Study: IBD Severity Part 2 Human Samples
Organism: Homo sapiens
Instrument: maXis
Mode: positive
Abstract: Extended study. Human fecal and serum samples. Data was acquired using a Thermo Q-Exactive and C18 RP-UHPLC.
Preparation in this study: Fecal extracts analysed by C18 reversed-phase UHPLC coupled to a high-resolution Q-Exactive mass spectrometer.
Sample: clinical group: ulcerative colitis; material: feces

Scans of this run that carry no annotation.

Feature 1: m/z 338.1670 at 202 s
[86.0949,4678] [111.0417,1289] [120.0797,2761] [122.0580,1289] [139.0398,1400] [143.1165,4365] [151.0918,1179] [164.0696,3093] [166.0933,1455] [168.1036,1179] [180.0973,1473] [195.1136,1344] [196.0965,4475] [203.0781,1307] [210.1162,2357] [214.1106,1179] [249.1618,1510] [277.0931,2136] [278.0977,1731] [289.1554,1989] [303.0667,2357] [305.1542,1381] [309.1214,1344] [309.9837,1179] [335.1518,1418] [335.6607,3003] [336.1538,1731] [338.1626,10000]

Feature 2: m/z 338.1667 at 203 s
[84.0811,3630] [121.1025,1874] [126.0898,2363] [129.0674,1902] [163.0820,2103] [164.0710,1931] [168.1032,2103] [180.1002,3660] [182.0460,1787] [182.0931,2737] [196.0964,6396] [197.0941,1989] [199.0701,1787] [208.0583,3718] [210.1100,1700] [292.1110,1671] [304.1758,2825] [308.1524,1758] [318.0898,5996] [320.1933,2103] [335.6605,5186] [336.1566,1700] [336.2204,2566] [338.1686,10000]

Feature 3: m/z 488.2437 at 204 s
[83.0843,503] [84.0787,1024] [110.0695,398] [126.0898,695] [130.0886,608] [145.0603,370] [159.0908,635] [168.1022,480] [187.1040,379] [194.0786,562] [223.1109,430] [285.1243,580] [289.1334,416] [307.1333,407] [313.1147,1065] [327.1311,713] [328.1405,567] [331.1295,3606] [332.1297,690] [333.1357,718] [345.1432,10000] [346.1405,1709] [347.1383,645] [362.1538,462] [363.1550,370] [441.1927,466] [474.2250,448] [488.2413,425]

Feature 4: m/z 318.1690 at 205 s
[70.0628,3193] [84.0835,3750] [86.0955,3784] [108.0827,2986] [124.0779,3125] [136.0748,4756] [150.0898,5000] [152.0688,3057] [159.0874,3333] [167.0373,2673] [178.0857,3611] [194.0787,2847] [195.0906,4827] [196.0939,4167] [214.1068,3577] [228.0920,2708] [229.1430,3577] [231.0730,2847] [243.1116,6040] [245.0882,10000] [259.1083,6978] [260.1130,2952] [272.1369,4619] [275.1410,6875] [284.1484,4443] [287.1029,4792] [298.1057,2708] [301.1458,2986]

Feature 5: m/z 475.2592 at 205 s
[70.0649,441] [72.0809,581] [86.0952,1588] [96.0450,294] [110.0703,423] [117.1000,392] [120.0828,276] [132.1003,462] [136.0743,479] [141.0656,3640] [142.0671,528] [150.0900,353] [166.0606,297] [166.0840,294] [180.1001,756] [181.0611,339] [189.1229,283] [197.1239,276] [210.1115,10000] [211.1144,668] [215.1418,1602] [216.1399,371] [228.1339,504] [244.0922,392] [297.1128,297] [317.1508,374] [348.1545,336] [374.1165,364]

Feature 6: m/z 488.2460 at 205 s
[83.0846,613] [84.0803,983] [86.0958,1478] [120.0807,1046] [129.0976,695] [136.0718,739] [156.0766,1181] [180.1008,856] [237.1270,649] [238.0697,695] [289.1296,658] [290.1630,631] [305.1259,856] [307.1212,1055] [313.1205,1848] [327.1360,920] [331.1252,10000] [332.1341,1912] [345.1442,9106] [345.1847,965] [346.1508,1776] [347.1264,983] [363.1249,721] [373.1655,767] [418.2056,658] [430.1494,640] [432.1516,631] [486.2600,875]

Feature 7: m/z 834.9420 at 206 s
[182.0831,1383] [229.1217,1626] [300.1569,4771] [318.1651,10000] [319.1705,1693] [417.2343,3523] [488.2729,2625] [489.2802,1383] [511.2872,5581] [512.2929,2085] [626.8124,2900] [627.3188,2949] [627.8219,1188] [673.3564,2900] [674.3469,1687] [676.3478,4912] [676.8540,3596] [677.3536,1437] [677.8545,1262] [696.3617,2024] [740.8743,4729] [741.3776,3420] [741.8594,1316] [744.3890,1620] [769.3832,2908] [815.4293,1410] [826.4290,2112] [834.9330,4885]

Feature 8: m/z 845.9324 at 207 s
[173.1274,3772] [182.0816,5219] [318.1619,6228] [319.1632,3070] [321.1794,4825] [417.2273,3333] [472.2205,3947] [521.2233,2719] [600.2695,2632] [644.0100,7719] [663.9005,2763] [687.3433,3904] [717.3538,3860] [745.8691,5395] [746.3661,10000] [747.8773,2675] [751.8770,3553] [752.3696,7105] [825.2627,2675] [833.3803,2632] [835.4396,3158] [838.9279,2675] [842.2285,2763] [842.4002,3026] [843.2079,3421] [843.3376,2632] [843.3836,4298] [844.2114,3202]

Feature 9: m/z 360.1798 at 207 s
[86.0956,3767] [99.0447,788] [126.0907,1610] [129.0511,616] [148.0710,1678] [159.1217,534] [163.0618,623] [170.1159,637] [199.1793,2439] [217.0686,527] [218.0772,3425] [219.0776,815] [220.0261,534] [233.0732,850] [234.0420,623] [245.1832,1664] [256.0519,931] [270.0618,562] [286.1107,527] [300.1122,575] [336.1529,610] [343.1622,815] [347.1697,822] [349.1830,603] [357.1695,569] [357.6684,1849] [358.1624,1123] [360.1747,10000]

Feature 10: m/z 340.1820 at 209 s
[70.0644,859] [83.0834,823] [86.0959,1114] [89.0580,1440] [107.0497,1053] [126.0877,2288] [133.0879,690] [150.0548,1477] [164.0695,10000] [165.0745,1223] [178.0918,714] [182.0815,1549] [189.0946,932] [196.0983,4263] [214.1017,932] [218.0784,872] [219.0287,787] [220.0286,1271] [238.0393,1029] [252.0501,1707] [256.0452,787] [279.1522,884] [289.1493,1017] [290.1560,763] [315.6628,1102] [321.1410,726] [324.2010,944] [337.6670,2312]

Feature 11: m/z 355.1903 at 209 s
[83.0850,368] [86.0961,610] [108.0768,208] [110.0605,296] [120.0790,238] [124.0760,228] [126.0892,570] [136.0746,1292] [137.0824,396] [138.0541,1025] [148.0695,210] [150.0366,844] [152.0700,760] [164.0702,322] [166.0487,556] [180.0650,1627] [184.0605,358] [196.0960,10000] [197.0975,771] [198.0736,720] [199.0782,210] [214.0508,536] [224.0384,334] [261.1562,206]

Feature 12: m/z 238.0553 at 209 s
[75.0289,204] [128.0520,379] [136.0739,250] [146.0050,515] [150.0357,215] [160.0197,1917] [161.0260,1173] [162.0279,229] [163.0249,240] [164.0133,272] [176.0166,1155] [178.0309,2725] [179.0385,10000] [180.0395,1037] [181.0346,862] [191.0916,268] [192.0483,779] [193.0210,265] [238.0525,3108]

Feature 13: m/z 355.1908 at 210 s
[83.0831,410] [84.0796,756] [86.0947,1226] [108.0791,385] [110.0651,385] [119.0905,351] [120.0414,519] [121.0626,593] [124.0769,356] [126.0912,1230] [131.0671,494] [136.0757,3552] [137.0814,682] [138.0543,1467] [148.0387,963] [152.0720,687] [164.0711,454] [166.0492,939] [180.0659,1403] [184.0577,425] [192.0344,430] [196.0959,10000] [197.1001,1265] [198.0753,1274] [206.0414,356] [212.0928,741] [252.0516,400] [276.0784,410]

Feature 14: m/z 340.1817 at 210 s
[70.0639,458] [83.0855,977] [84.0793,488] [97.0619,436] [124.0778,691] [136.0749,1232] [143.1207,428] [147.1177,481] [150.0542,503] [164.0699,10000] [165.0721,4604] [165.1231,458] [180.1042,533] [182.0805,2253] [183.0840,646] [196.0973,1871] [218.0728,638] [289.1523,601] [290.1599,556] [291.0154,466] [337.6685,661] [340.1769,2666]

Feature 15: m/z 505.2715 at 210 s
[86.0960,951] [110.0707,1231] [116.0691,1214] [120.0810,1248] [126.0890,1188] [129.1005,1044] [136.0767,984] [139.0836,756] [159.0893,773] [180.1017,1053] [182.1209,789] [184.0727,858] [188.0734,1069] [194.1147,866] [210.1126,798] [213.0851,1163] [214.1373,900] [229.1578,1214] [272.1405,1019] [273.1463,2114] [274.0865,1044] [274.1528,2590] [275.1577,1256] [327.1315,1638] [345.1448,9951] [346.1450,1451] [399.2385,10000] [400.2403,6323]

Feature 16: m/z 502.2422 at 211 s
[70.0636,1506] [86.0945,1182] [120.0796,1963] [126.0878,880] [129.1013,704] [159.0794,718] [164.1138,605] [166.0824,563] [180.1002,1190] [229.1527,1718] [263.0980,612] [272.1362,837] [273.1487,2673] [274.1557,1140] [301.1566,598] [309.1456,1196] [326.1140,1119] [327.1364,648] [345.1450,10000] [346.1440,3032] [347.1190,732] [347.1543,837] [365.1084,584] [372.1049,739] [395.0992,732] [397.2212,591] [399.2379,5933] [400.2370,676]

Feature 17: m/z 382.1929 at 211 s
[99.0426,138] [110.0700,257] [111.0450,176] [120.0793,380] [174.0704,119] [178.1201,137] [197.1302,151] [217.1034,131] [239.0611,133] [240.0579,245] [248.1365,140] [252.1226,126] [260.1162,177] [265.1279,131] [283.1107,156] [303.1041,224] [303.1379,181] [304.0752,121] [305.1539,193] [331.1643,137] [357.1745,131] [357.6623,240] [379.1962,185] [379.6812,580] [380.1798,238] [380.2426,190] [380.6866,117] [382.1877,10000]

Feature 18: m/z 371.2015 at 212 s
[69.0326,3816] [83.0463,2512] [87.0440,2705] [89.0576,10000] [99.0436,5361] [100.0466,2561] [110.0706,2681] [111.0439,3767] [126.0890,3479] [133.0842,3140] [147.0766,3430] [156.1379,3333] [157.0683,2295] [164.0687,2705] [170.0608,4951] [170.1180,2971] [194.0808,4324] [261.1261,4541] [286.2177,6523] [287.2224,4541] [305.1582,6738] [324.1215,2271] [327.0541,2295] [336.1203,2440] [347.1676,4639] [349.1859,2947] [353.2109,2705] [354.1354,3091]

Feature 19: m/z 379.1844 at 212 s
[89.0577,1721] [109.0961,1885] [113.0584,1698] [120.0793,6627] [126.0905,2698] [151.0929,1698] [166.1287,1442] [176.1133,2116] [179.0697,3790] [189.0881,1466] [196.0893,1721] [219.1512,4232] [220.1005,1372] [221.0646,1559] [227.1049,2093] [236.0334,2489] [238.1048,2582] [250.0836,1372] [260.1175,2000] [302.1684,1488] [325.0748,1651] [331.1697,2465] [331.2157,1488] [334.2155,2070] [357.1652,10000] [357.6684,3441] [367.2175,1512] [377.1625,3185]

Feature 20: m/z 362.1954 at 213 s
[81.0700,4191] [83.0854,4865] [84.0793,7570] [86.0947,7300] [89.0589,5678] [101.0677,4326] [120.0802,4191] [126.0877,5274] [133.0844,6828] [134.0272,4461] [142.1226,8248] [148.0715,7911] [163.0916,4056] [177.0553,4528] [187.1435,10000] [204.0598,8585] [205.0482,4528] [206.0398,5000] [219.0802,4865] [227.1199,5341] [227.1785,3852] [289.0381,4798] [289.0714,4730] [304.1077,4056] [317.1570,4798] [359.6875,9663] [360.2287,7570]

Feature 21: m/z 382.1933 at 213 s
[86.0597,1064] [120.0782,945] [126.0894,1675] [169.0427,909] [180.1026,1136] [182.1146,921] [194.0808,837] [207.0552,945] [207.1143,849] [208.0992,981] [220.0802,1041] [238.1050,789] [240.1198,3206] [258.1324,1124] [265.1373,837] [278.8570,849] [289.1939,1615] [299.9972,825] [307.1989,2954] [337.9942,742] [343.0764,729] [343.1367,789] [353.2006,1351] [357.0875,873] [357.1330,825] [365.1822,993] [379.6848,765] [382.1906,10000]

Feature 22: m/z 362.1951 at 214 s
[70.0645,5841] [107.0489,6196] [114.0994,7077] [119.0492,8140] [121.0627,6550] [122.0639,7697] [136.0792,5044] [170.0619,8406] [180.0981,8937] [187.1409,5753] [188.1447,6988] [208.1103,5487] [215.0832,5841] [218.0790,10000] [297.1461,9203] [298.1075,5133] [300.1611,7697] [302.2065,5664] [303.1678,8406] [317.0341,5133] [360.1736,8849] [360.2276,7431] [360.3137,5044]

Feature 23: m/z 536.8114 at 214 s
[70.0634,1711] [116.0676,846] [120.0788,1639] [129.1018,598] [157.0960,3452] [185.0918,1544] [199.1113,550] [226.1559,1305] [229.1537,10000] [230.1615,1453] [250.1195,612] [268.1298,889] [286.1374,650] [303.1644,545] [348.1863,640] [355.1629,751] [373.1723,722] [376.2263,707] [408.7313,793] [444.3027,569] [472.2498,559] [472.2979,961] [484.2896,593] [501.2556,760] [503.2580,956] [504.2602,564] [513.3245,574] [536.8086,1028]

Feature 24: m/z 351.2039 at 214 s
[83.0868,316] [86.0969,254] [89.0589,292] [102.0923,250] [126.0888,712] [130.0876,222] [133.0844,299] [136.0735,931] [138.0935,1643] [170.1174,1993] [177.1100,306] [180.1016,334] [181.1050,215] [182.0923,264] [193.1029,288] [196.0956,10000] [197.0989,823] [206.1523,215] [208.0946,750] [210.1101,347] [260.1805,219] [265.0782,260] [279.2000,236] [303.1699,281] [335.1978,851] [345.1483,233] [349.1748,563] [349.2528,1302]

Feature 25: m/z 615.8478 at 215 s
[70.0630,840] [131.0802,1373] [157.0957,444] [159.0761,2173] [180.1039,426] [185.0928,444] [199.1042,497] [216.1449,386] [217.1322,569] [226.1498,564] [229.1545,10000] [230.1565,1453] [246.1109,1559] [286.1366,396] [376.2250,1337] [462.2531,369] [475.2757,413] [484.7910,391] [493.2916,4478] [493.7875,2266] [494.8033,569] [527.7917,422] [536.8071,1729] [537.3056,1097] [550.2538,386] [610.3530,640] [613.3381,413] [615.8416,2230]

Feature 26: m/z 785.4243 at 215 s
[89.0600,61] [133.0837,56] [229.1087,53] [331.1678,63] [783.3024,52] [785.4130,10000]

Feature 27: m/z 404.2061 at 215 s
[84.0797,67] [89.0577,147] [99.0426,138] [111.0433,114] [120.0825,89] [124.0739,112] [133.0853,169] [136.0746,50] [157.0846,87] [165.0496,59] [217.1077,54] [262.0990,52] [275.1373,58] [276.1310,52] [280.1150,189] [305.1475,58] [331.1731,81] [347.1674,135] [349.1848,115] [365.1327,61] [379.1797,113] [391.1978,58] [393.2075,155] [401.1920,223] [401.6935,518] [402.1982,101] [404.2010,10000]

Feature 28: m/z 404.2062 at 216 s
[69.0328,63] [83.0868,72] [89.0611,181] [99.0420,149] [110.0732,61] [114.1027,54] [133.0875,118] [150.0932,66] [155.0690,56] [156.0790,63] [166.0847,73] [174.0739,64] [180.1006,56] [234.0771,125] [261.1343,113] [262.1034,68] [277.0973,69] [280.1129,131] [303.1681,55] [319.1623,58] [325.1347,58] [331.1705,61] [347.1654,98] [375.1964,99] [401.1899,232] [401.6934,463] [402.2029,124] [404.2014,10000]

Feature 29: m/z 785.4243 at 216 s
[177.1128,53] [213.1576,63] [291.1776,57] [459.1997,93] [785.4155,10000]

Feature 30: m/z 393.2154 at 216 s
[58.9600,1937] [69.0323,2634] [83.0483,3040] [87.0434,3220] [89.0590,10000] [99.0424,7275] [111.0416,2455] [133.0849,4819] [144.0773,4504] [166.0870,2410] [175.0961,1621] [199.0932,2252] [200.0927,1757] [259.1104,1621] [261.1301,2028] [265.0964,3311] [287.1100,1554] [287.1582,2072] [303.1451,3987] [305.1565,4775] [331.1749,6216] [347.1640,5967] [348.1679,1847] [349.1863,3333] [365.1468,1644] [375.2028,3333] [391.1960,9775] [393.2111,5967]

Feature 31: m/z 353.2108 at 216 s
[122.0586,331] [126.0925,286] [134.0578,228] [136.0746,2083] [137.0816,719] [138.0871,276] [150.0916,479] [164.0735,265] [168.1012,340] [196.0969,10000] [197.0995,1017] [208.0420,383] [335.1407,236]

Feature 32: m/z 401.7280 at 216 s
[69.0335,5566] [89.0585,10000] [124.0728,3371] [126.0873,4390] [133.0864,2470] [137.0561,2431] [169.0718,3019] [175.0955,3019] [203.1114,2313] [206.0791,5216] [234.0706,3137] [235.0808,2744] [251.0831,4272] [261.1318,2862] [263.1427,2431] [273.1049,2392] [276.1327,2431] [280.1151,5960] [282.1175,3176] [303.1346,3608] [304.1344,2470] [327.0895,3019] [329.0395,2431] [347.1677,5057] [373.1427,2626] [375.1969,3019] [379.1844,5017] [379.6838,2588]

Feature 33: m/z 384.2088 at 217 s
[89.0589,855] [120.0797,184] [126.0881,286] [133.0841,326] [138.0914,204] [144.0756,177] [148.0779,320] [150.0567,264] [153.0759,167] [164.0683,164] [166.0872,324] [170.1167,899] [171.1218,177] [177.1070,187] [180.1011,237] [182.0807,508] [208.0947,269] [212.1051,171] [240.1223,1987] [241.1263,331] [258.1294,178] [259.1445,204] [333.1846,246] [365.1378,206] [381.1988,338] [381.6938,846] [382.1941,359] [384.2036,10000]

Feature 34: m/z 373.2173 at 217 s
[58.0411,864] [58.9591,985] [89.0597,10000] [110.0685,985] [133.0858,5913] [134.0966,1066] [135.0984,1120] [149.0155,1241] [150.0360,1660] [165.0643,823] [170.0601,3186] [177.1113,3049] [178.0827,3171] [178.1163,1484] [179.1135,904] [195.0805,972] [205.0720,999] [206.0780,1255] [214.0509,3469] [221.1377,985] [254.1217,945] [305.1537,904] [307.1403,864] [314.1328,850] [318.1690,850] [329.1231,904] [339.1657,1107] [353.1443,1080]

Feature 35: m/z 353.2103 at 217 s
[84.0811,668] [95.0836,640] [97.0629,706] [99.9930,715] [107.0473,715] [108.0803,649] [110.0589,649] [122.0601,989] [124.0742,951] [127.0097,951] [136.0752,2795] [137.0804,923] [138.0941,1168] [140.1089,1111] [148.0743,810] [150.0938,744] [155.0820,612] [164.0684,659] [168.0973,1874] [170.1180,1460] [178.0304,819] [180.1022,866] [190.0830,593] [196.0957,10000] [207.1159,781] [210.1112,1055] [267.9510,603] [335.1511,791]

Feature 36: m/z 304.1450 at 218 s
[83.0841,547] [95.0854,679] [108.0794,1599] [110.0968,577] [113.0604,606] [124.0747,1577] [136.0751,620] [137.0610,540] [138.0896,2021] [145.0163,606] [162.0546,562] [162.0896,627] [164.0702,971] [166.0847,3848] [167.0921,1007] [180.1012,10000] [181.1043,1898] [198.0906,569] [202.1232,949] [217.1746,482] [219.0961,489] [221.0587,1051] [226.0802,526] [232.1317,745] [245.1626,1847] [257.1305,2109] [258.1304,1306] [284.0880,489]

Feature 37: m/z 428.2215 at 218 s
[83.0859,718] [84.0788,1310] [86.0938,1138] [129.0999,789] [137.0742,496] [150.0903,439] [164.0702,394] [173.1290,439] [180.1024,668] [188.0713,483] [192.0988,432] [194.0822,420] [196.1100,400] [235.1066,426] [244.1180,731] [246.1298,400] [257.1136,439] [270.1054,789] [285.1231,4019] [301.1109,420] [302.1548,1157] [303.1332,10000] [304.1354,1926] [309.1138,528] [365.0851,464] [367.1757,496] [426.2177,3020] [426.7184,2098]

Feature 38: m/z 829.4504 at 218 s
[86.0309,52] [86.0959,65] [89.0592,61] [133.0846,92] [182.0808,117] [187.1078,57] [205.1320,64] [259.0754,68] [360.1544,52] [364.1359,52] [387.1315,52] [483.1656,82] [525.1869,55] [550.2849,53] [677.4119,52] [808.4617,55] [829.4418,10000]

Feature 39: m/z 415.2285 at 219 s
[69.0337,2242] [86.0982,3103] [87.0440,5962] [89.0586,10000] [99.0447,3513] [111.0425,5889] [133.0854,9404] [155.0668,3047] [173.0769,2094] [177.1100,3999] [220.0278,4131] [238.0387,3047] [256.0497,1925] [261.1283,3831] [288.1202,2822] [294.1128,2075] [305.1606,2898] [331.1822,3364] [345.1068,2654] [347.1719,2598] [349.1837,5439] [357.1396,2094] [363.1214,5381] [375.1988,7046] [391.1953,8877] [393.2098,7646] [395.1450,2019] [413.2495,2150]

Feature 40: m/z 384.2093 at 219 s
[133.0855,966] [137.0596,1051] [138.0917,1545] [140.1055,1171] [146.1152,822] [170.1197,2644] [176.0652,942] [182.0794,1353] [198.0719,1063] [215.1202,930] [226.0475,1437] [237.2023,785] [240.1157,1244] [242.0819,858] [260.1190,1473] [273.1598,712] [285.1820,712] [313.2415,688] [314.1368,712] [318.1587,845] [333.1189,822] [333.1699,701] [341.1552,761] [345.1010,712] [365.1901,1752] [382.1430,749] [382.2591,773] [384.2066,10000]

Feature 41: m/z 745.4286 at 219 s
[120.0811,277] [126.0953,446] [164.0729,256] [182.0792,541] [183.0814,335] [187.1066,314] [196.0942,327] [249.1614,281] [253.1918,347] [295.1738,252] [335.2074,277] [338.1293,273] [339.1790,339] [343.0537,281] [343.1257,273] [357.0227,252] [361.1427,306] [361.1709,318] [520.2613,289] [523.2657,264] [549.3018,260] [558.6356,248] [597.7773,248] [608.1316,293] [630.7498,289] [728.3452,318] [742.3984,384] [745.4199,10000]

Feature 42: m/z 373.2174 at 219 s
[58.9587,667] [86.0959,760] [89.0572,607] [126.0898,941] [133.0845,427] [136.0766,400] [148.0741,674] [164.0670,1561] [170.1166,420] [178.0839,10000] [192.0987,667] [194.1140,1575] [196.0978,767] [204.0629,727] [205.0706,2815] [214.0528,760] [230.1141,414] [232.0895,500] [238.0381,794] [248.1347,540] [256.0483,1014] [273.1217,394] [285.1009,600] [292.2423,614] [304.1133,500] [316.1882,447] [358.1761,487] [371.1749,453]

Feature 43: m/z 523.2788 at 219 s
[86.0974,195] [116.0688,197] [120.0813,260] [124.0757,197] [126.0886,342] [132.0798,215] [133.0863,369] [155.0711,181] [166.0809,297] [171.1128,195] [198.0824,202] [199.1801,274] [210.1158,192] [229.1580,247] [299.1400,294] [305.1836,190] [327.1355,335] [336.2012,199] [361.1379,281] [361.1738,265] [396.1679,206] [403.1990,297] [485.2327,192] [503.2947,183] [520.2590,1637] [520.7593,494] [521.2693,666] [523.2711,10000]

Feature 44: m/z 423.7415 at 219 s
[86.0952,1077] [87.0431,1690] [99.0431,2697] [111.0432,1539] [126.0911,1749] [133.0871,1771] [164.0691,950] [180.1013,10000] [220.0286,1517] [230.1237,1227] [238.0369,1840] [252.1277,984] [256.0451,2593] [304.1385,1378] [305.1936,1192] [331.1730,1343] [345.1105,3115] [346.1064,1227] [347.1658,2084] [363.1234,5037] [364.1272,1598] [367.1353,1065] [375.1814,938] [377.1391,1123] [391.1924,2200] [393.2100,1054] [399.1447,1007] [421.2624,1250]

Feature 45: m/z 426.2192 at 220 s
[70.0663,110] [83.0839,104] [89.0605,98] [126.0905,341] [168.1001,136] [177.1158,157] [180.1015,3550] [181.1059,533] [182.1116,101] [185.1250,124] [218.0982,109] [227.0990,108] [256.0284,102] [302.1549,105] [303.1328,347] [305.1581,105] [305.1913,137] [335.1208,109] [345.1078,162] [349.1793,210] [359.1299,121] [363.1270,172] [419.2243,112] [423.2074,424] [423.7072,999] [424.2066,315] [424.2675,112] [426.2137,10000]

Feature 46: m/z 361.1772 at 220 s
[84.0810,618] [93.0571,508] [130.0623,745] [136.0727,483] [138.0921,593] [148.0721,898] [150.1204,576] [187.0062,483] [192.1025,864] [194.0782,635] [204.0622,10000] [205.0628,1160] [206.0412,1109] [213.0993,567] [220.0216,601] [229.0995,500] [238.0388,1143] [250.0488,483] [258.0633,542] [263.3159,593] [273.1252,787] [301.1153,847] [361.1732,4031]

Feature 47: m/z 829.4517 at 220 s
[133.0843,281] [182.0791,382] [205.1297,356] [206.1306,166] [214.1291,182] [215.1398,230] [261.1349,188] [303.1618,180] [305.1902,222] [353.1996,272] [435.2278,185] [457.2089,182] [466.2114,194] [515.1600,177] [537.2379,194] [570.1655,160] [620.1834,163] [653.2627,188] [711.2916,166] [715.2808,185] [802.9670,166] [827.3698,233] [829.4435,10000]

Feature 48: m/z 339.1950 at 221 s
[83.0841,379] [126.0894,336] [136.0751,7515] [137.0771,807] [164.0696,10000] [165.0736,748] [182.0789,1171]

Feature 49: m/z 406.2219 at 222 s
[89.0580,175] [102.0920,549] [120.0805,165] [125.0758,194] [126.0898,233] [133.0837,453] [144.0736,264] [148.1180,137] [177.1136,264] [180.1029,158] [216.1604,961] [217.0659,146] [217.1628,158] [221.1405,180] [236.0419,177] [238.0510,149] [241.0043,153] [279.1347,180] [288.1385,168] [296.8851,149] [323.1049,156] [361.1425,161] [365.1399,175] [403.2029,261] [403.7085,592] [404.1995,448] [406.2164,10000]

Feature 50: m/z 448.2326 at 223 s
[83.0489,52] [89.0588,117] [133.0851,144] [166.0859,125] [168.1020,70] [180.1015,56] [293.1833,60] [303.1384,70] [303.1635,54] [308.1132,70] [323.1042,59] [343.1316,82] [349.1820,51] [361.1421,144] [379.1559,100] [391.1930,63] [423.2015,71] [437.2372,50] [445.2182,478] [445.7194,464] [446.2271,154] [448.2271,10000]

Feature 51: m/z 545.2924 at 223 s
[86.0950,280] [87.0452,231] [89.0591,817] [111.0446,293] [120.0835,221] [133.0851,1193] [155.0675,214] [164.0735,231] [180.0986,261] [182.0807,251] [199.0986,258] [211.1421,207] [229.1554,566] [230.1051,207] [243.1270,462] [327.1584,234] [345.1777,327] [361.1710,1409] [404.2166,425] [405.2209,266] [418.2025,202] [514.2767,211] [527.2861,263] [542.2777,703] [542.7791,647] [543.2764,406] [543.3183,300] [545.2848,10000]
